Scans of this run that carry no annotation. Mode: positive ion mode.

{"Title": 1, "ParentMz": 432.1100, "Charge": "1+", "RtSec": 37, "ms2": [[178.0499, 100], [252.0500, 77], [155.0703, 59], [173.0808, 13], [179.0536, 11], [111.0444, 11], [253.0532, 9], [217.1068, 9], [150.0549, 8], [270.0616, 7], [85.0298, 6], [389.1883, 6], [208.0637, 5], [237.1157, 5], [252.0255, 4], [122.0617, 4], [127.0404, 4], [97.0297, 3], [145.0510, 2], [83.0505, 2], [127.0766, 2], [219.1040, 2], [113.0612, 1], [109.0298, 1], [129.0554, 1], [156.0757, 1], [196.0628, 1], [226.0733, 1], [99.0455, 1], [122.0972, 1], [345.1582, 1], [191.1088, 1]]}

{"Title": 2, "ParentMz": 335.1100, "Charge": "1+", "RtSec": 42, "ms2": [[173.0722, 100], [155.0349, 93], [271.1100, 64], [156.0678, 55], [163.0404, 45], [138.0563, 42], [105.0709, 41], [251.8259, 38], [303.1449, 37], [97.0298, 37], [137.0608, 35], [149.0068, 34], [185.0438, 32], [127.0412, 29], [132.9799, 27]]}

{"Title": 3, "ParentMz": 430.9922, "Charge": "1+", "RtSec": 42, "ms2": [[178.0499, 100], [155.0704, 81], [252.0503, 73], [216.9828, 63], [172.9898, 46], [104.9639, 26], [170.9764, 24], [122.9755, 19], [188.9876, 17], [202.9674, 14], [266.9994, 13], [198.9720, 13], [173.0827, 13], [191.0019, 12], [105.0710, 11], [239.0031, 10], [217.1094, 7], [234.9922, 6], [163.0405, 6], [310.9879, 6], [111.0454, 6], [187.0072, 6], [228.9453, 6], [132.9603, 6], [242.9618, 5], [296.9733, 5], [156.9597, 5], [389.1851, 5], [199.0083, 5], [122.0976, 5], [90.9488, 5], [174.9718, 5], [85.0298, 4], [150.0569, 4], [184.9547, 4], [208.0634, 4]]}

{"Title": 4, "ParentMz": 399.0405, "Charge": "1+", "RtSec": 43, "ms2": [[263.0075, 100], [159.0504, 75], [203.0404, 58], [219.0213, 47], [163.0389, 39], [177.0608, 37], [194.0842, 36], [186.9915, 35], [105.0714, 34], [297.0502, 32], [185.0324, 32], [367.0209, 32], [245.0009, 31], [247.0337, 31], [205.0050, 30], [323.0294, 28], [173.0146, 26], [127.0406, 24], [122.0978, 23], [211.0240, 23], [212.0949, 22], [237.0297, 22], [201.0094, 22], [157.0364, 20], [85.0296, 20], [160.0535, 12], [225.0629, 12], [221.0523, 12], [248.9947, 11], [279.0370, 11], [221.0313, 10], [182.0837, 10], [315.0598, 10], [204.0449, 10], [305.0183, 10], [261.0497, 9]]}

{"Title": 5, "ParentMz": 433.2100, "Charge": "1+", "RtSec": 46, "ms2": [[155.0702, 100], [433.2081, 38], [173.0811, 19], [217.1104, 18], [237.1120, 18], [263.0071, 17], [111.0445, 12], [156.0758, 12], [83.0505, 9], [208.0637, 8], [389.1874, 8], [219.0207, 8], [219.1050, 7], [191.1092, 7], [122.0982, 6], [193.0887, 6], [178.0513, 6], [244.9983, 5], [105.0710, 3], [129.0557, 3], [177.0927, 3], [199.0999, 3], [135.0449, 3], [252.0549, 3], [127.0767, 3], [163.0413, 2], [253.0564, 2], [85.0295, 2], [209.1197, 2], [317.0801, 2], [179.0564, 2], [83.0866, 2]]}

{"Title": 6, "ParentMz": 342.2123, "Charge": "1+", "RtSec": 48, "ms2": [[164.0342, 100], [182.0448, 14], [136.0394, 14], [117.0927, 9], [89.0612, 5], [127.0406, 5], [85.0299, 5], [135.1028, 5], [164.0724, 3], [257.9842, 3], [182.0825, 3], [133.0874, 2], [152.0359, 2], [163.0406, 2], [147.0459, 2], [122.0978, 2], [97.0299, 1], [263.0097, 1], [327.2030, 1], [198.1061, 1]]}

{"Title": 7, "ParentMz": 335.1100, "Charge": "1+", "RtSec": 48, "ms2": [[163.0403, 100], [105.0705, 79], [271.1107, 42], [122.0982, 36], [300.7481, 30], [240.0786, 27], [116.0088, 26], [85.0299, 24]]}

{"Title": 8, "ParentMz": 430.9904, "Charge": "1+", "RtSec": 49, "ms2": [[178.0499, 100], [252.0500, 77], [155.0703, 74], [173.0833, 24], [216.9827, 13], [150.0568, 12], [217.1099, 11], [111.0454, 11], [85.0298, 11], [172.9913, 5], [105.0714, 5], [122.0614, 5], [389.1889, 5], [208.0633, 4], [163.0403, 4], [270.0655, 4], [104.9646, 4], [179.0546, 4], [224.0566, 3], [253.0583, 3], [412.3034, 3], [129.0563, 3], [191.0037, 3], [132.9600, 3], [203.1201, 3], [346.0277, 3], [83.0500, 3], [401.2857, 3], [158.9025, 3], [160.8516, 3]]}

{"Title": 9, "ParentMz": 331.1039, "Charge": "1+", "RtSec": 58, "ms2": [[331.1001, 100], [152.0706, 26], [287.1094, 16], [85.0298, 12], [194.0839, 8], [168.0302, 6], [81.0710, 4], [163.0404, 4], [97.0294, 3], [127.0401, 3], [308.9036, 3], [170.0827, 3], [288.1171, 2], [254.0536, 2], [314.1263, 2], [227.0921, 2], [169.0359, 2], [271.0469, 2], [153.0750, 2], [217.0874, 2], [87.0451, 2]]}

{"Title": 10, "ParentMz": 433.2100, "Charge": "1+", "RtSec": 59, "ms2": [[155.0703, 100], [433.2079, 37], [173.0810, 21], [178.0501, 14], [237.1122, 14], [111.0457, 14], [217.1103, 13], [83.0506, 12], [253.0576, 10], [156.0757, 10], [252.0541, 9], [219.1053, 9], [179.0557, 7], [191.1094, 7], [163.0412, 7], [389.1891, 7], [198.0255, 7], [193.0886, 6], [129.0560, 5], [127.0769, 3], [179.0716, 3], [149.0977, 3], [177.0930, 3], [85.0296, 3], [173.0678, 3], [180.0130, 3], [167.0722, 2], [156.0639, 2], [150.0562, 2], [219.8546, 2], [215.0107, 2], [127.0398, 2], [135.0455, 2], [101.0613, 2], [174.0867, 2], [242.1340, 2]]}

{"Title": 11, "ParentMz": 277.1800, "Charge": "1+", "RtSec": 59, "ms2": [[172.0968, 100], [87.0446, 56], [163.0390, 13], [173.1007, 12], [149.0253, 6], [127.0398, 4], [197.9864, 4], [158.0827, 3], [86.0614, 2], [97.0295, 2], [158.9983, 2], [149.0762, 2], [85.0295, 2], [259.1172, 2], [232.1195, 2], [88.0484, 1], [128.0716, 1], [81.0709, 1], [130.0886, 1], [205.0028, 1], [225.2400, 1], [95.0866, 1], [116.9667, 1], [98.9763, 1]]}

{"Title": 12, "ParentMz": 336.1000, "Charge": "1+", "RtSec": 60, "ms2": [[163.0411, 100], [85.0295, 27], [109.0298, 21], [129.0567, 14], [88.0461, 12]]}

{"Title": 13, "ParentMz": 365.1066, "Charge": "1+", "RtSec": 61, "ms2": [[365.1063, 100], [163.0388, 75], [203.0526, 74], [185.0449, 37], [271.1118, 20], [317.1156, 10], [204.0305, 8], [135.0454, 7], [335.1279, 6], [245.0936, 6], [287.1039, 5], [229.1008, 5], [316.9101, 4], [164.0435, 4], [172.0777, 4], [147.0460, 4]]}

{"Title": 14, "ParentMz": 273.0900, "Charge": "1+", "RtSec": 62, "ms2": [[227.1783, 100], [169.0362, 74], [187.0464, 60], [267.0418, 46], [161.0134, 44], [163.0416, 37], [169.0869, 34], [127.0406, 33], [143.0026, 28], [221.7465, 26], [228.1805, 24], [251.0664, 24], [97.9503, 23], [172.9274, 23], [210.0600, 22], [215.0457, 21], [170.0137, 21], [171.0104, 21], [79.9821, 21], [78.8708, 20]]}

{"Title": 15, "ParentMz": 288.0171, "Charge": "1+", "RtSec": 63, "ms2": [[200.9876, 100], [181.9926, 56], [150.9916, 45], [267.0433, 40], [158.9744, 28], [249.0278, 28], [242.0108, 26], [176.9847, 23], [169.0045, 22], [163.0411, 21], [224.0039, 18], [218.9989, 16], [285.0532, 15], [202.9881, 13], [283.0011, 13], [200.0031, 13], [182.9761, 12], [265.0083, 11], [132.9816, 11], [288.0197, 7], [165.9960, 7], [100.9922, 7], [264.9866, 6], [150.9705, 6], [189.0084, 6], [177.0089, 6], [162.9936, 5], [221.0000, 5], [178.9875, 5], [161.0134, 5], [155.9757, 5], [267.0124, 5], [201.9896, 5], [113.9647, 5], [131.9754, 5], [84.0458, 5]]}

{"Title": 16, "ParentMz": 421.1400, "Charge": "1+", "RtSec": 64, "ms2": [[224.0553, 100], [196.0635, 53], [163.0388, 32], [242.0654, 16], [225.0628, 13], [181.0367, 11], [197.0654, 5], [377.0779, 4], [145.0301, 3], [221.0316, 2], [109.0304, 2], [153.0559, 2], [137.0488, 2], [377.2744, 2], [221.0696, 2], [203.1929, 2], [127.0398, 2], [285.7804, 2], [200.9625, 2], [202.9840, 2], [100.1005, 1]]}

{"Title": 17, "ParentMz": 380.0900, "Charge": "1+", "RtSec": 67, "ms2": [[163.0388, 100], [380.0947, 91], [218.0459, 14], [135.0456, 12], [145.0303, 11], [117.0344, 3], [185.0439, 3], [164.0447, 3], [237.0077, 2], [312.0330, 2], [120.8786, 2]]}

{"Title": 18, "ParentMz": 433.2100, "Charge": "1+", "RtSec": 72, "ms2": [[155.0702, 100], [433.2082, 28], [237.1123, 22], [173.0834, 22], [217.1104, 19], [219.1014, 16], [111.0456, 15], [83.0498, 10], [191.1091, 10], [193.0888, 9], [156.0757, 9], [163.0410, 8], [272.1164, 7], [389.1870, 7], [208.0627, 6], [177.0937, 6], [179.0716, 3], [209.1195, 3], [129.0563, 3], [390.1875, 2], [127.0766, 2], [135.0453, 2], [198.0244, 2], [167.0719, 2], [85.0297, 2], [199.0984, 2], [345.1560, 2], [272.0264, 2], [161.0617, 2], [357.8773, 2], [101.0607, 2], [149.0973, 2], [155.8227, 2], [262.2477, 1], [176.1982, 1], [98.9025, 1]]}

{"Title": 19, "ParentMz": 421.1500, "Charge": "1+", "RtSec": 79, "ms2": [[224.0553, 100], [196.0605, 63], [242.0658, 19], [225.0628, 14], [181.0374, 14], [197.0667, 7], [137.0490, 5], [153.0567, 5], [163.0404, 2], [269.9867, 2], [125.0610, 1], [270.1862, 1], [209.0343, 1], [287.0960, 1], [259.9779, 1], [363.0897, 1]]}

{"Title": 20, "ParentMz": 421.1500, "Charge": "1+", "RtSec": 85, "ms2": [[224.0553, 100], [196.0604, 57], [242.0658, 16], [225.0627, 15], [181.0371, 12], [197.0637, 7], [153.0567, 5], [137.0489, 5], [224.0349, 5], [269.9870, 4], [224.0255, 4], [163.0403, 2], [85.0296, 2], [243.0715, 2], [179.0597, 1], [354.0122, 1], [209.0325, 1], [168.0665, 1], [182.0414, 1], [125.0609, 1]]}

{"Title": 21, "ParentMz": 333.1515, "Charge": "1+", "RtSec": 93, "ms2": [[333.1516, 100], [271.1076, 29], [299.1063, 4], [87.0451, 3], [243.1158, 3], [287.1056, 3], [229.0992, 3], [159.1033, 3], [91.0559, 2], [85.0659, 2], [317.1196, 2], [272.9637, 2]]}

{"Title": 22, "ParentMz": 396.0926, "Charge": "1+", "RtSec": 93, "ms2": [[185.0449, 100], [231.0478, 60], [396.0923, 50], [206.0480, 27], [163.0411, 21], [269.9861, 21], [203.0538, 12], [233.0181, 9], [85.0296, 9], [277.0038, 8], [231.0146, 8], [178.0520, 7], [379.0946, 6], [346.2012, 6], [351.0142, 6], [147.0456, 6], [84.9598, 5]]}

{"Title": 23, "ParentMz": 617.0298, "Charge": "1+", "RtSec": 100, "ms2": [[163.0390, 100], [454.9978, 79], [237.0069, 74], [264.9867, 41], [255.0173, 39], [150.9914, 37], [177.0070, 35], [282.9967, 25], [158.9968, 24], [131.0032, 23], [220.9966, 22], [208.9972, 19], [436.9874, 18], [273.0281, 16], [149.0121, 15], [169.0021, 14], [456.0001, 14], [247.0125, 12], [322.9980, 11], [190.9889, 11], [145.0302, 11], [132.9825, 11], [218.9998, 10], [164.0447, 10], [100.9925, 9], [112.9926, 9], [202.9894, 9], [219.0213, 8], [135.0458, 8], [239.0115, 7], [207.0208, 7], [238.0127, 7], [409.0120, 7], [119.0033, 6], [353.0078, 5], [173.0140, 5]]}

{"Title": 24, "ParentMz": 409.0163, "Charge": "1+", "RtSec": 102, "ms2": [[163.0388, 100], [248.0531, 77], [203.0526, 48], [229.1239, 27], [185.0446, 24], [145.0295, 9], [237.0090, 8], [135.0456, 5], [97.0446, 4], [213.8613, 4], [81.8868, 4]]}

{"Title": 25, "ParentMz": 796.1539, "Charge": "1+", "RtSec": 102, "ms2": [[426.1001, 100], [163.0390, 47], [185.0421, 37], [231.0510, 25], [252.9787, 17], [425.1788, 16], [427.1131, 15], [234.9720, 14], [290.9999, 12], [164.0448, 10], [203.0558, 9], [191.0569, 8], [424.9875, 8], [427.1979, 7], [316.9771, 6], [426.1897, 5], [253.9845, 4], [379.9971, 4], [292.0032, 3], [264.0506, 3], [135.0452, 3], [425.9894, 3], [380.0962, 3], [378.9951, 3], [145.0292, 3], [231.0148, 3], [254.9836, 3], [293.0036, 2], [271.8194, 2]]}

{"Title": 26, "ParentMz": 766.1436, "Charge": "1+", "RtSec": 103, "ms2": [[163.0390, 100], [396.0924, 70], [185.0423, 63], [231.0114, 52], [231.0511, 45], [232.0181, 20], [164.0444, 16], [233.0193, 16], [380.1022, 15], [397.1003, 15], [294.0328, 13], [203.0555, 13], [393.0494, 12], [410.1115, 11], [145.0294, 8], [394.0492, 6], [177.0562, 5], [409.1888, 5], [312.0433, 5], [395.0529, 5], [178.0515, 4], [414.0711, 4], [395.1371, 4], [338.2496, 3], [117.0347, 3], [728.7463, 3], [248.0555, 3], [302.7998, 3], [223.9881, 3]]}

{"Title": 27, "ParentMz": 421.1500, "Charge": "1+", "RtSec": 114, "ms2": [[224.0553, 100], [196.0604, 67], [242.0658, 16], [181.0369, 15], [225.0590, 14], [197.0638, 8], [137.0472, 7], [153.0545, 6], [378.1163, 3], [243.0694, 3], [85.0291, 2], [179.0574, 2], [123.0440, 2], [164.0336, 2], [125.0595, 2], [168.0658, 2], [226.0603, 2], [153.0420, 1], [166.0132, 1], [182.0409, 1], [127.0388, 1], [136.0391, 1]]}

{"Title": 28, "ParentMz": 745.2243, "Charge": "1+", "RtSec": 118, "ms2": [[178.0498, 100], [208.0603, 70], [196.0604, 26], [226.0709, 13], [179.0533, 11], [150.0549, 9], [209.0637, 9], [207.1378, 5], [180.0661, 5], [166.0499, 3], [197.0640, 3], [194.0447, 2], [149.0961, 2], [193.0364, 2], [95.0861, 2], [227.0746, 2], [123.0802, 1], [212.0560, 1], [85.0290, 1], [380.0965, 1], [209.1535, 1]]}

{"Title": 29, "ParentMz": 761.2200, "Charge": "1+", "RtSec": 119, "ms2": [[178.0499, 100], [208.0604, 75], [196.0604, 40], [226.0709, 26], [224.0552, 14], [179.0533, 11], [150.0550, 10], [194.0450, 7], [166.0499, 6], [207.1379, 6], [209.0639, 6], [409.1825, 5], [197.0638, 4], [180.0660, 4], [242.0657, 4], [212.0557, 3], [227.0743, 2], [149.0963, 2], [209.1531, 2], [225.0604, 2], [123.0804, 2], [181.0365, 2], [447.3457, 2], [95.0860, 1], [151.0585, 1], [193.0368, 1], [209.1175, 1], [199.0363, 1], [227.1271, 1], [208.1412, 1], [177.0543, 1], [410.1039, 1]]}

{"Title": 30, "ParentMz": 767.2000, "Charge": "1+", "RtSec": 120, "ms2": [[380.0951, 100], [410.1057, 79], [411.1995, 23], [381.0985, 22], [409.1832, 18], [411.1089, 15], [248.0529, 14], [411.1582, 9], [218.0422, 8], [185.0423, 7], [410.1833, 5], [382.0994, 3], [412.2091, 3], [412.1104, 2], [203.0521, 2], [178.0495, 1], [411.0228, 1], [396.0882, 1], [219.0452, 1], [231.0464, 1], [249.0555, 1]]}

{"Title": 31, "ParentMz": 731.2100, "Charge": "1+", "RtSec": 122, "ms2": [[178.0499, 100], [196.0604, 27], [194.0447, 15], [166.0499, 13], [150.0550, 10], [179.0533, 9], [212.0553, 4], [197.0636, 3], [380.0958, 1], [167.0535, 1], [195.0484, 1], [409.1818, 1]]}

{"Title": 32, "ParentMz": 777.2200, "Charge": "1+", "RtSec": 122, "ms2": [[224.0553, 100], [194.0448, 83], [166.0499, 76], [196.0605, 75], [212.0553, 33], [242.0657, 30], [178.0498, 24], [181.0370, 12], [225.0593, 12], [195.0483, 9], [167.0534, 7], [208.0604, 6], [197.0638, 6], [153.0544, 5], [137.0471, 5], [138.0551, 4], [213.0585, 4], [110.0604, 4], [123.0440, 4], [207.1378, 3], [243.0689, 3], [95.0496, 2], [447.3476, 2], [179.0564, 2], [226.0724, 2], [85.0289, 2], [168.0657, 2], [150.0549, 2], [164.0341, 2], [125.0598, 2], [122.0604, 1], [166.0132, 1], [177.0544, 1], [151.0272, 1], [149.0965, 1]]}

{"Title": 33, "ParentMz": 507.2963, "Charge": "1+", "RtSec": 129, "ms2": [[507.2961, 100], [265.0858, 33], [347.1232, 28], [155.1180, 16], [271.1078, 16], [329.1126, 12], [119.0493, 10], [243.2175, 9], [177.0546, 9], [112.1135, 7], [476.2551, 7], [266.0937, 7], [120.0584, 6], [419.2052, 5], [145.0304, 5], [212.1787, 4], [311.1075, 4], [172.1464, 4], [450.2435, 2], [91.0555, 2], [336.1631, 2], [272.1157, 2], [84.0820, 2], [477.2650, 2], [143.1559, 2], [451.2479, 2], [163.0412, 2], [156.1236, 1], [317.1195, 1], [436.2280, 1], [244.2263, 1], [383.8711, 1], [498.3069, 1], [75.1016, 1], [83.0561, 1]]}

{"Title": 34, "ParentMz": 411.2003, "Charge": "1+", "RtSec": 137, "ms2": [[411.2003, 100], [299.0598, 2], [205.1256, 2], [85.0298, 2], [194.0830, 1], [127.0403, 1], [212.0954, 1], [149.0979, 1], [97.0295, 1], [187.1126, 1], [81.0345, 1], [81.0708, 1], [327.0531, 1], [223.0075, 1], [87.0456, 1], [195.1408, 1], [150.0565, 1], [214.0536, 1]]}

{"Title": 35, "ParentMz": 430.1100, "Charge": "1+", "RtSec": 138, "ms2": [[314.0656, 100], [224.0553, 96], [196.0604, 30], [368.0763, 30], [299.0547, 28], [329.0653, 27], [86.0606, 25], [315.0698, 22], [327.0499, 10], [369.0800, 8], [181.0368, 7], [430.1133, 7], [216.1227, 6], [330.0695, 6], [311.0555, 5], [300.0586, 5], [179.0575, 5], [178.0497, 5], [137.0471, 4], [323.0544, 4], [207.1374, 3], [180.0294, 3], [127.0390, 3], [353.0649, 3], [412.1035, 3], [225.1488, 3], [316.0710, 3], [351.0512, 3], [123.1170, 3], [123.0439, 3], [89.0602, 2], [242.0659, 2], [166.0129, 2], [394.0925, 2], [328.0528, 2], [99.0441, 2]]}

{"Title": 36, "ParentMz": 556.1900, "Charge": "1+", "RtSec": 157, "ms2": [[399.1186, 100], [400.1221, 29], [367.0921, 14], [339.0979, 9], [295.1078, 8], [368.0976, 7], [353.1131, 6], [293.0917, 5], [279.0817, 4], [401.1265, 4], [399.0472, 3], [321.0927, 3], [325.1242, 3], [267.1168, 3], [369.1116, 3], [296.1172, 3], [323.1082, 3], [311.1082, 3], [340.1088, 2], [303.0546, 2], [525.1565, 2], [287.0586, 2], [371.1276, 2], [294.1033, 2], [325.0860, 2], [349.0852, 1], [354.1210, 1], [252.0916, 1], [308.0825, 1], [280.0839, 1]]}

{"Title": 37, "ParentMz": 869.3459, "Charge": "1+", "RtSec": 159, "ms2": [[333.1443, 100], [166.0863, 48], [657.2581, 47], [351.0976, 46], [730.2828, 40], [383.1222, 40], [204.0657, 39], [680.2422, 38], [713.2914, 36], [472.1608, 33], [682.2716, 30], [301.1234, 30], [536.2139, 29], [371.1296, 25], [307.1135, 25], [138.0932, 24], [681.2617, 23], [519.2084, 22], [384.1354, 19], [136.0767, 14], [148.0771, 13], [518.1960, 13], [334.1527, 13], [504.1849, 12], [355.1311, 12], [486.1730, 11], [319.1336, 11], [625.2365, 11], [731.2950, 10], [492.1802, 10], [339.1396, 10], [474.1712, 10], [460.1935, 9], [714.3002, 9], [150.0926, 9], [353.1198, 9]]}

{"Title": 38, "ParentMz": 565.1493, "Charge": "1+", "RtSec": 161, "ms2": [[391.0808, 100], [511.1232, 94], [409.0916, 83], [301.1179, 80], [481.1130, 78], [493.1124, 73], [379.0807, 68], [204.0655, 63], [295.0597, 56], [529.1343, 55], [349.0706, 53], [307.0598, 49], [325.0706, 42], [343.1289, 40], [361.0703, 39], [337.0695, 38], [463.1023, 37], [512.1273, 32], [494.1158, 29], [475.1022, 28], [427.1014, 27], [392.0844, 27], [482.1152, 26], [363.0854, 25], [439.1020, 25], [421.0921, 22], [166.0862, 22], [530.1364, 20], [380.0845, 20], [373.0700, 20], [407.0746, 19], [410.0950, 19], [321.0755, 19], [350.0750, 17], [351.0844, 16], [302.1215, 16]]}

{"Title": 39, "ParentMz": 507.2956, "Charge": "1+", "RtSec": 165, "ms2": [[507.2966, 100], [237.0757, 79], [209.0812, 23], [265.0860, 22], [191.0704, 20], [177.0546, 16], [155.1181, 15], [149.0602, 14], [238.0798, 10], [148.0537, 8], [121.0663, 8], [251.0741, 8], [419.2043, 7], [131.0508, 7], [490.2790, 7], [119.0508, 6], [120.0583, 6], [181.0872, 5], [162.0315, 3], [163.0768, 3], [210.0886, 3], [243.2212, 3], [163.0406, 3], [266.0924, 3], [491.2783, 3], [100.0767, 3], [465.2138, 2], [103.0556, 2], [322.1477, 2], [153.0929, 2], [106.0424, 2], [150.0672, 2], [127.0404, 2], [182.0952, 2], [303.0527, 2], [171.1526, 2]]}

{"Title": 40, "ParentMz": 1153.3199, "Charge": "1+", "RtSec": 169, "ms2": [[431.0970, 100], [413.0865, 66], [299.0546, 47], [395.0760, 45], [432.1002, 24], [369.0600, 20], [367.0813, 19], [329.0654, 19], [414.0897, 17], [85.0289, 13], [339.0920, 10], [396.0797, 10], [287.0547, 8], [325.0754, 7], [311.0553, 7], [353.0653, 7], [300.0633, 6], [323.0607, 6], [327.0553, 5], [385.0916, 4], [129.0563, 4], [313.0760, 4], [433.1149, 3], [431.0153, 3], [370.0695, 3], [368.0901, 3], [413.0343, 3], [351.0554, 3], [377.0723, 3], [340.0954, 3], [299.0242, 2], [341.0712, 2], [330.0743, 2], [339.0528, 2], [315.0539, 2], [325.0364, 2]]}

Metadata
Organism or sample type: Zea mays
Instrument: Q-Exactive
Study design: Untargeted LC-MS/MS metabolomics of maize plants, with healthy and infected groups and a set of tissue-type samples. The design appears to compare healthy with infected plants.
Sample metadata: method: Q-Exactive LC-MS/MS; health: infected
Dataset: 3D-Maize I
